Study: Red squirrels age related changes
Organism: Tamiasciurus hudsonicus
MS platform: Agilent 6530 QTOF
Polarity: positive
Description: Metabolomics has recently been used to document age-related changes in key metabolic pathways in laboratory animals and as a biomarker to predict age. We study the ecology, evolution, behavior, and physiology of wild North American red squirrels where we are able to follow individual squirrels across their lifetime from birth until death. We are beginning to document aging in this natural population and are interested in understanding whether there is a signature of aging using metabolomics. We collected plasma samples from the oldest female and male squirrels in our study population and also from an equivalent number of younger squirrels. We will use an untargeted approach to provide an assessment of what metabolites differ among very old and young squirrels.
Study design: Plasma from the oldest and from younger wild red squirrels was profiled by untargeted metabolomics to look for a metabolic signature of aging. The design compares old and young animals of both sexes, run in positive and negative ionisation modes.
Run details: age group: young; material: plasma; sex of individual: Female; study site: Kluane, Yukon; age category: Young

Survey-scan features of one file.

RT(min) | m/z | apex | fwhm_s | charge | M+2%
23.55 | 513.414 | 4.8e3 | 4 | - | -
23.55 | 820.576 | 3.9e3 | 4 | - | -
23.55 | 129.978 | 3.1e3 | 55 | - | -
23.56 | 811.669 | 3.0e3 | 15 | - | -
23.56 | 469.382 | 4.9e3 | 3 | - | -
23.57 | 875.770 | 7.7e3 | 21 | - | -
23.57 | 608.465 | 6.9e3 | 4 | 1 | 18
23.57 | 895.743 | 3.7e3 | 22 | - | -
23.57 | 425.359 | 3.4e3 | 3 | - | -
23.57 | 483.351 | 3.1e3 | 5 | - | -
23.57 | 64.016 | 2.8e3 | 23 | - | -
23.57 | 956.774 | 2.7e3 | 23 | - | -
23.58 | 174.958 | 8.8e3 | 41 | - | -
23.58 | 687.549 | 6.6e3 | 10 | - | -
23.58 | 139.983 | 4.1e3 | 41 | - | -
23.58 | 921.750 | 3.0e3 | 41 | - | -
23.58 | 158.999 | 2.7e3 | 25 | - | -
23.58 | 420.772 | 2.6e3 | 6 | - | -
23.58 | 433.337 | 2.5e3 | 5 | - | -
23.59 | 455.319 | 7.3e3 | 7 | 1 | -
23.59 | 167.010 | 6.9e3 | 39 | - | -
23.59 | 717.557 | 6.4e3 | 5 | 1 | -
23.59 | 687.553 | 6.3e3 | 5 | - | -
23.59 | 421.327 | 4.5e3 | 5 | - | -
23.59 | 784.579 | 4.3e3 | 7 | 1 | 65
23.59 | 894.749 | 3.9e3 | 22 | - | -
23.59 | 188.979 | 3.8e3 | 41 | - | -
23.59 | 155.003 | 3.7e3 | 40 | - | -
23.59 | 927.764 | 2.6e3 | 5 | - | -
23.60 | 874.785 | 1.0e4 | 15 | - | -
23.60 | 917.722 | 6.4e3 | 30 | 1 | -
23.60 | 176.953 | 5.1e3 | 30 | - | -
23.60 | 133.930 | 4.9e3 | 40 | - | -
23.60 | 98.962 | 4.7e3 | 40 | - | -
23.60 | 144.969 | 3.6e3 | 22 | - | -
23.60 | 912.603 | 3.2e3 | 3 | 1 | -
23.60 | 681.460 | 2.7e3 | 3 | 1 | -
23.61 | 707.569 | 6.0e3 | 4 | 1 | -
23.61 | 932.776 | 5.6e3 | 23 | 1 | -
23.61 | 723.506 | 5.2e3 | 5 | - | -
23.61 | 615.460 | 5.1e3 | 3 | 1 | -
23.61 | 214.987 | 4.2e3 | 33 | - | -
23.61 | 799.578 | 3.0e3 | 6 | - | -
23.61 | 760.560 | 2.8e3 | 3 | - | -
23.61 | 947.734 | 1.2e4 | 3 | 1 | 30
23.61 | 271.680 | 6.3e3 | 3 | 2 | -
23.61 | 756.559 | 5.3e3 | 4 | 1 | 39
23.61 | 138.972 | 5.2e3 | 57 | - | -
23.61 | 734.576 | 3.2e3 | 2 | - | -
23.61 | 872.748 | 3.0e3 | 9 | - | -
23.61 | 167.068 | 2.9e3 | 22 | - | -
23.62 | 169.984 | 7.9e3 | 55 | - | -
23.62 | 826.595 | 6.5e3 | 17 | 1 | -
23.62 | 595.421 | 3.6e3 | 4 | 1 | -
23.62 | 844.734 | 3.3e3 | 21 | - | -
23.62 | 729.552 | 3.2e3 | 6 | 1 | 48
23.62 | 724.520 | 3.1e3 | 8 | - | -
23.62 | 873.739 | 2.5e3 | 5 | - | -
23.63 | 463.378 | 3.1e3 | 7 | - | -
23.63 | 290.926 | 3.0e3 | 12 | - | -
23.64 | 883.753 | 3.2e3 | 5 | - | -
23.64 | 425.342 | 3.1e3 | 3 | - | -
23.65 | 905.757 | 9.7e3 | 23 | 1 | 32
23.65 | 555.405 | 6.0e3 | 2 | - | -
23.65 | 772.550 | 3.1e3 | 7 | - | -
23.65 | 305.019 | 2.9e3 | 56 | - | -
23.65 | 146.958 | 2.5e3 | 31 | - | -
23.66 | 878.733 | 1.1e4 | 23 | - | -
23.66 | 694.506 | 4.2e3 | 3 | 1 | -
23.66 | 340.358 | 3.5e3 | 3 | - | -
23.66 | 366.235 | 2.6e3 | 4 | - | -
23.66 | 705.555 | 1.4e4 | 4 | 1 | -
23.66 | 357.249 | 1.3e4 | 4 | 2 | -
23.66 | 551.376 | 9.5e3 | 3 | 1 | -
23.66 | 864.577 | 6.4e3 | 5 | 1 | -
23.66 | 727.538 | 5.2e3 | 4 | - | -
23.66 | 386.751 | 3.2e3 | 4 | 2 | -
23.67 | 182.970 | 8.6e3 | 43 | - | -
23.67 | 97.969 | 3.0e3 | 56 | - | -
23.67 | 372.253 | 2.8e3 | 4 | - | -
23.68 | 850.698 | 1.4e4 | 22 | - | -
23.68 | 748.547 | 4.1e3 | 5 | - | -
23.68 | 955.770 | 3.9e3 | 27 | - | -
23.68 | 749.535 | 3.1e3 | 4 | - | -
23.68 | 92.967 | 3.0e3 | 54 | - | -
23.69 | 734.565 | 3.8e3 | 5 | - | -
23.70 | 566.420 | 4.7e3 | 3 | - | -
23.70 | 185.109 | 3.9e3 | 43 | - | -
23.70 | 113.976 | 3.6e3 | 40 | - | -
23.70 | 110.009 | 3.3e3 | 40 | - | -
23.70 | 187.983 | 2.9e3 | 30 | - | -
23.71 | 550.416 | 6.6e3 | 3 | - | -
23.71 | 185.988 | 4.5e3 | 41 | - | -
23.71 | 820.549 | 4.4e3 | 7 | 1 | -
23.71 | 533.388 | 3.5e3 | 3 | - | -
23.71 | 579.444 | 3.0e3 | 14 | - | -
23.71 | 630.449 | 1.3e4 | 5 | 1 | 12
23.71 | 323.710 | 4.7e3 | 4 | 2 | -
23.71 | 135.927 | 3.2e3 | 30 | - | -
23.71 | 366.373 | 3.1e3 | 3 | - | -
